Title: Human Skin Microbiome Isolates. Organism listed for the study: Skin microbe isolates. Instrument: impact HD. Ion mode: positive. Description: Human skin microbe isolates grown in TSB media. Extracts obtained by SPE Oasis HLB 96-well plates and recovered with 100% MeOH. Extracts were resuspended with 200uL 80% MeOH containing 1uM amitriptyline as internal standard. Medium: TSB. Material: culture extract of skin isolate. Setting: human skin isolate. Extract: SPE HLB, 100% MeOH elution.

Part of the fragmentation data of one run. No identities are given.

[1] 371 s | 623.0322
623.0317(100);558.0157(31);540.0034(87);477.9850(38);475.9891(22);455.9832(20);415.9668(13);413.9706(16);393.9631(25);331.9441(14)

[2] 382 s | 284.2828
284.2813(100);200.1842(5);142.0993(6);102.0622(11);88.0443(10);83.0546(5);80.9164(5);79.0224(11)

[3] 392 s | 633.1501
633.1479(100);631.4352(5);346.7920(5);214.9539(10)

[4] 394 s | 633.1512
633.1500(100);631.4940(2);357.0598(5);355.0673(4);329.2345(18);299.0483(3);285.9983(3);223.0463(4);184.8661(3);172.9613(3)

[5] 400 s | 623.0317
623.0322(100);558.0144(29);540.0043(93);477.9853(35);475.9886(23);455.9833(16);415.9658(14);413.9707(15);393.9621(26);331.9436(13)

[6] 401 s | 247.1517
189.1003(2);165.0919(13);154.0520(4);148.0641(36);125.0646(4);124.0612(100);107.0330(14);83.0278(8)

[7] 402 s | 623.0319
623.0304(86);558.0137(31);540.0037(100);477.9862(44);475.9902(25);455.9820(22);415.9667(15);413.9717(15);393.9632(23);331.9440(17)

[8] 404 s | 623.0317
623.0311(92);558.0153(36);540.0041(100);477.9854(39);475.9894(28);455.9809(18);415.9662(14);413.9712(17);393.9625(24);331.9450(11)

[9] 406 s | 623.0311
623.0315(100);558.0159(34);541.0049(12);540.0040(97);477.9844(35);475.9883(22);455.9812(23);415.9651(16);413.9701(15);393.9633(32)

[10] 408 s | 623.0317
623.0305(99);558.0139(28);541.0112(11);540.0041(100);477.9843(36);475.9887(21);455.9851(19);415.9657(14);413.9703(13);393.9651(21)

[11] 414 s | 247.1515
189.0944(3);165.0921(10);154.0515(3);148.0636(18);125.0645(3);124.0613(100);107.0328(9)

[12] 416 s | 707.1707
707.1709(100);664.4634(6);663.4548(5);608.3910(4);607.3928(11);551.3234(15);496.2605(5);495.2689(11);439.2002(4);184.8686(4)

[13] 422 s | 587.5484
587.5480(100);585.4773(2);521.2598(1);520.2614(8);519.2579(27);346.7817(1);184.8687(4);172.9586(2);158.9408(1);104.9635(1)

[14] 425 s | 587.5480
587.5475(100);585.4321(1);521.2688(1);520.2614(8);519.2589(21);346.7784(1);214.9522(1);186.9774(1);184.8709(2);172.9606(1)

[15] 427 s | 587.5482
587.5472(100);585.4312(1);521.2681(1);520.2635(4);519.2591(13);346.7785(1);284.8032(1);184.8698(2);181.0630(1);172.9602(1)

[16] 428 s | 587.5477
587.5474(100);585.4810(1);520.2619(7);519.2582(14);346.7713(1);266.8780(1);252.8619(1);184.8702(1);172.9556(1);104.9640(1)

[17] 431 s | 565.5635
327.3254(14);311.3042(20);310.2990(100);309.3139(22);299.2950(10);283.2688(23);282.2673(90);281.2834(16);214.9525(8);184.8697(18)

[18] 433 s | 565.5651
327.3245(27);311.3000(17);310.2994(88);309.3177(19);299.2943(31);283.2695(25);282.2666(100);281.2854(11);184.8706(13);172.9589(8)

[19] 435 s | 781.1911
781.1885(100);779.5754(4);779.4238(4);587.5679(5);240.9504(5);214.9533(4);186.9768(3);184.8678(5);172.9627(4);116.1175(9)

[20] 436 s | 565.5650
327.3257(14);311.3008(34);310.2998(100);309.3153(20);299.2944(24);283.2669(22);282.2668(99);281.2806(16);184.8690(13);104.9640(9)

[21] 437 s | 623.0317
623.0319(81);558.0156(23);540.0045(100);477.9854(40);475.9890(16);455.9828(19);415.9677(16);413.9672(19);393.9649(30);331.9443(13)

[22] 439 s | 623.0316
623.0311(89);558.0151(36);540.0032(100);477.9827(37);475.9883(21);455.9837(21);415.9656(14);413.9655(12);393.9641(29);331.9433(12)

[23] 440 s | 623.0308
623.0317(100);558.0184(26);540.0039(76);477.9862(33);475.9944(14);455.9835(18);415.9679(14);413.9712(13);393.9637(19);331.9469(13)

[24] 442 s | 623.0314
623.0319(100);558.0177(25);540.0047(96);477.9857(46);475.9867(18);455.9825(20);415.9701(15);413.9720(19);393.9660(19);184.8700(13)

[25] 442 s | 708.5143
664.4576(35);663.4546(54);608.3984(26);607.3888(67);552.3293(31);551.3260(100);496.2629(36);495.2623(85);439.1964(22);184.8710(18)

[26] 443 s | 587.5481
587.5488(100);520.2599(3);519.2581(11);184.8688(1)

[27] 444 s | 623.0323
623.0327(100);558.0139(30);540.0034(100);477.9818(32);475.9889(24);455.9823(20);413.9702(20);393.9664(39);351.9499(11);331.9453(10)

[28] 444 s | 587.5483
587.5480(100);520.2621(3);519.2596(10)

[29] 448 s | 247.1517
189.0948(2);165.0911(8);148.0641(29);125.0626(7);124.0612(100);107.0317(10);83.0278(3)

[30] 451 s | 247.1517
189.0932(6);165.0909(8);148.0633(30);125.0644(8);124.0615(100);107.0332(10);83.0301(5)

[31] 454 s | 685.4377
685.4368(100);519.2538(1)

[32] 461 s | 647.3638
647.3640(100);645.5577(2);645.4216(2);644.5522(2);209.9245(2);200.9330(3);186.9784(2);184.8720(2);172.9584(3);104.9645(3)

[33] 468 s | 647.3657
647.3648(100);645.5305(1);609.4194(3);608.4196(7);240.9513(3);226.9322(2);184.8680(2);172.9599(2);158.9413(2);104.9645(1)

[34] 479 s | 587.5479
587.5474(100);585.5327(4);585.4494(9);521.2651(4);520.2612(19);519.2584(67);200.9326(2);172.9594(3);158.9407(3);104.9649(4)

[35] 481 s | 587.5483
587.5466(100);585.5243(2);585.4470(8);521.2653(3);520.2595(23);519.2581(60);186.9761(2);172.9589(4);158.9447(2);104.9640(3)

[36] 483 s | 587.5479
587.5470(100);585.5370(3);585.4481(11);521.2653(3);520.2589(23);519.2585(55);209.9289(3);186.9754(3);172.9605(3);158.9388(3)

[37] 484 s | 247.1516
189.0922(3);165.0907(6);148.0624(18);125.0645(7);124.0605(100);107.0334(13);83.0289(4)

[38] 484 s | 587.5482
587.5475(100);585.4471(11);521.2618(4);520.2633(19);519.2587(60);186.9733(2);184.8693(2);172.9583(7);104.9632(3);64.9437(2)

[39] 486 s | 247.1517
165.0910(12);148.0634(25);125.0638(6);124.0610(100);107.0344(6);83.0270(3)

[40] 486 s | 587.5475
587.5480(100);585.4490(16);529.3787(2);521.2620(4);520.2600(16);519.2579(62);186.9762(2);172.9591(3);146.9806(2);104.9653(4)

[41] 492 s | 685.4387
685.4379(100);683.4258(1)

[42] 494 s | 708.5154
664.4598(22);663.4543(54);608.3970(41);607.3904(98);552.3316(42);551.3282(100);496.2672(24);495.2627(92);439.2000(16);240.9521(10)

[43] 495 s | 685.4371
685.4376(100)

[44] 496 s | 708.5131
664.4552(25);663.4529(51);608.3942(40);607.3909(92);553.3338(9);552.3298(35);551.3259(100);496.2660(30);495.2631(92);439.1991(17)

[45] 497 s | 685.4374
685.4374(100)

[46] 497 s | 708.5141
664.4584(28);663.4548(61);608.3966(40);607.3900(84);553.3334(9);552.3311(36);551.3268(100);496.2667(27);495.2632(94);439.1976(17)

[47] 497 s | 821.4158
688.4467(2);687.4456(12);686.4405(50);685.4374(100)

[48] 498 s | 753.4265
688.4461(2);687.4422(9);686.4409(49);685.4376(100);519.2567(1);88.0819(11)

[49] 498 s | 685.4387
685.4383(100)

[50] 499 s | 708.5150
665.4619(8);664.4615(27);663.4558(56);608.3957(42);607.3908(79);552.3311(37);551.3274(100);496.2667(30);495.2632(100);439.1981(20)

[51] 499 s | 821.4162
703.4518(1);688.4482(2);687.4456(10);686.4424(48);685.4387(100)

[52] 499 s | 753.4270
688.4443(2);687.4424(12);686.4432(47);685.4384(100);88.0820(10)

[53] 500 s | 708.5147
664.4578(26);663.4568(50);608.3956(34);607.3923(85);553.3359(10);552.3298(35);551.3278(100);496.2667(37);495.2639(97);439.1988(21)

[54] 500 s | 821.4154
688.4494(2);687.4464(11);686.4417(51);685.4379(100)

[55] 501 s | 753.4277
688.4476(2);687.4437(11);686.4423(49);685.4380(100);88.0820(9)

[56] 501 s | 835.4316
688.4517(2);687.4472(10);686.4425(49);685.4375(100);176.9945(1);175.0164(1);173.0575(4);172.9603(1)

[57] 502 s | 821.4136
688.4415(2);687.4448(11);686.4407(47);685.4359(100)

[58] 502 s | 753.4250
688.4449(2);687.4435(11);686.4397(50);685.4359(100);88.0820(8)

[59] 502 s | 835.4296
688.4462(1);687.4418(12);686.4401(52);685.4354(100);173.0577(3);172.9587(2)

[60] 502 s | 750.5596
703.4523(1);687.4416(7);686.4401(34);685.4360(100);88.0815(11)

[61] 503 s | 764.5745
703.4443(1);687.4493(5);686.4422(40);685.4365(100);240.9541(1);172.9566(1);104.9641(2);103.1013(5);102.0994(98);101.0422(19)

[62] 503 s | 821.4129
688.4444(2);687.4412(12);686.4391(50);685.4359(100)

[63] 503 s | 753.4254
688.4429(2);687.4422(11);686.4391(47);685.4356(100);88.0817(10)

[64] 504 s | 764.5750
687.4423(5);686.4400(33);685.4366(100);158.9424(1);104.9633(1);103.1025(7);102.0994(85);102.0470(1);101.0424(19);64.9441(1)

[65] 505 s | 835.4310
703.4515(1);688.4474(2);687.4429(11);686.4407(51);685.4374(100);176.9913(1);175.0136(1);173.0582(2);104.9644(1)

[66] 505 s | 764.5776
703.4450(2);687.4407(8);686.4413(36);685.4370(100);685.3539(1);104.9638(2);103.1031(9);102.0994(91);101.0422(18)

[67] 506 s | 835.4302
688.4439(2);687.4427(13);686.4409(50);685.4371(100);175.0144(1);173.0558(2);172.9594(1)

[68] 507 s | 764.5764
687.4373(6);686.4391(35);685.4373(100);104.9640(1);104.0773(1);103.1040(8);102.0992(76);102.0477(1);101.0428(19)

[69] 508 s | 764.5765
688.4470(1);687.4415(10);686.4406(29);685.4364(100);254.9706(1);214.9512(1);104.9633(2);103.1021(6);102.0990(83);101.0421(23)

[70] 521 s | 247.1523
189.0957(3);165.0924(8);149.0641(4);148.0633(30);125.0628(4);124.0614(100);107.0333(11);83.0282(4)

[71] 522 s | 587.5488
587.5479(100);585.5342(17);521.2663(5);520.2619(31);519.2586(74);282.2673(3);254.9678(3);172.9585(8);104.9645(4);90.9469(3)

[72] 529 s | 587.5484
587.5475(100);585.5325(20);585.4501(2);584.3939(2);521.2598(5);520.2607(25);519.2583(66);172.9600(4);158.9411(2);104.9629(3)

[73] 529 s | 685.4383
685.4379(100)

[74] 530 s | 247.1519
165.0903(12);148.0641(30);125.0666(4);124.0616(100);107.0345(3)

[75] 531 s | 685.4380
685.4377(100)

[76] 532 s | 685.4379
685.4374(100)

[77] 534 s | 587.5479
587.5476(100);585.5328(14);521.2628(4);520.2610(24);519.2587(65);176.9935(3);172.9573(4);158.9423(3);104.9634(3);90.9466(2)

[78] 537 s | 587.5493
587.5470(100);585.5317(12);521.2646(3);520.2608(20);519.2590(54);226.9384(3);186.9758(3);172.9603(3);104.9656(2);90.9464(2)

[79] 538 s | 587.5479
587.5460(100);585.5295(12);521.2620(3);520.2623(23);519.2590(63);254.9741(2);172.9617(3);158.9413(2);104.9647(2);90.9437(2)

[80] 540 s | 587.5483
587.5477(100);585.5294(15);585.3627(3);584.5184(4);521.2714(3);520.2607(22);519.2577(68);186.9766(2);172.9609(3);90.9482(2)

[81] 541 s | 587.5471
587.5467(100);585.5303(14);584.5247(3);521.2619(6);520.2614(27);519.2582(84);214.9510(3);209.9251(3);172.9598(3);104.9640(4)

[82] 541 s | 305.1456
305.1458(100);249.0959(3);172.9583(5);104.9648(13);90.9469(6)

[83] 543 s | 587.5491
587.5479(100);585.5350(11);521.2622(7);520.2634(25);519.2599(76);214.9524(2);186.9755(3);176.9926(2);172.9591(3);104.9634(4)

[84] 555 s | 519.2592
519.2586(100);266.8784(2);252.8613(5);228.9685(3);214.9517(2);186.9746(2);184.8695(30);158.9415(2);107.9381(2);104.9656(5)

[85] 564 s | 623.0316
623.0319(94);558.0148(30);540.0035(100);477.9858(34);475.9918(24);455.9837(22);415.9655(11);413.9726(19);393.9647(28);331.9441(14)

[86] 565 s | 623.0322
623.0327(100);558.0151(29);540.0045(94);477.9850(36);475.9888(24);455.9838(17);415.9669(12);413.9710(12);393.9638(23);331.9443(11)

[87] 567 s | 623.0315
623.0312(98);558.0145(31);540.0039(100);477.9848(39);475.9887(26);455.9823(20);415.9657(16);413.9710(16);393.9645(26);331.9431(14)

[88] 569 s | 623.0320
623.0315(100);558.0150(29);541.0076(12);540.0040(94);477.9857(42);475.9895(20);455.9830(20);415.9660(12);413.9705(14);393.9637(21)

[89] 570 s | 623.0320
623.0317(100);558.0153(29);540.0040(97);477.9854(36);475.9894(21);455.9821(21);415.9653(12);413.9706(14);393.9642(22);331.9455(12)

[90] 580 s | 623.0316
623.0316(96);558.0143(29);540.0038(100);477.9855(38);475.9895(23);455.9825(19);415.9663(13);413.9714(15);393.9644(23);331.9444(13)

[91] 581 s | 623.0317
623.0322(97);558.0149(34);540.0042(100);477.9855(41);475.9894(24);455.9821(21);415.9661(15);413.9706(15);393.9643(24);331.9444(13)

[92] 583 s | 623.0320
623.0315(100);558.0152(31);540.0038(98);477.9854(37);475.9895(25);455.9828(21);415.9662(14);413.9702(13);393.9643(27);331.9439(14)

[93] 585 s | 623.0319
623.0313(100);558.0146(33);540.0034(97);477.9852(38);475.9898(25);455.9830(20);415.9660(14);413.9707(16);393.9637(25);331.9437(14)

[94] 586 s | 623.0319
623.0315(100);558.0154(35);540.0036(98);477.9857(40);475.9893(23);455.9826(22);415.9655(16);413.9708(15);393.9632(25);331.9437(14)

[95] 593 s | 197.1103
155.9521(13);154.0522(12);150.9459(61);142.9304(30);132.9334(100);114.9211(12);111.9568(9);98.9461(23);72.9047(30);70.9250(20)

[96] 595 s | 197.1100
155.9523(12);154.0502(13);150.9457(69);142.9304(33);132.9335(100);114.9208(13);111.9574(12);98.9459(21);72.9043(32);70.9249(16)

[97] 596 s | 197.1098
155.9523(16);154.0512(11);150.9462(76);142.9305(36);132.9338(100);114.9213(15);111.9576(13);98.9462(27);72.9042(28);70.9245(20)

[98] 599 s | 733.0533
644.0092(44);623.0328(20);622.0283(100);602.0228(12);397.0221(7);386.0135(11);377.0085(58);167.0023(11);148.9889(33);130.9767(47)

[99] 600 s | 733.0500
644.0109(39);623.0345(16);622.0273(100);602.0216(8);397.0193(7);386.0152(9);377.0097(54);167.0021(13);148.9898(25);130.9770(47)

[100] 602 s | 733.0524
644.0113(34);623.0306(14);622.0284(100);602.0226(12);397.0245(6);386.0176(7);377.0093(53);167.0011(8);148.9892(25);130.9764(44)
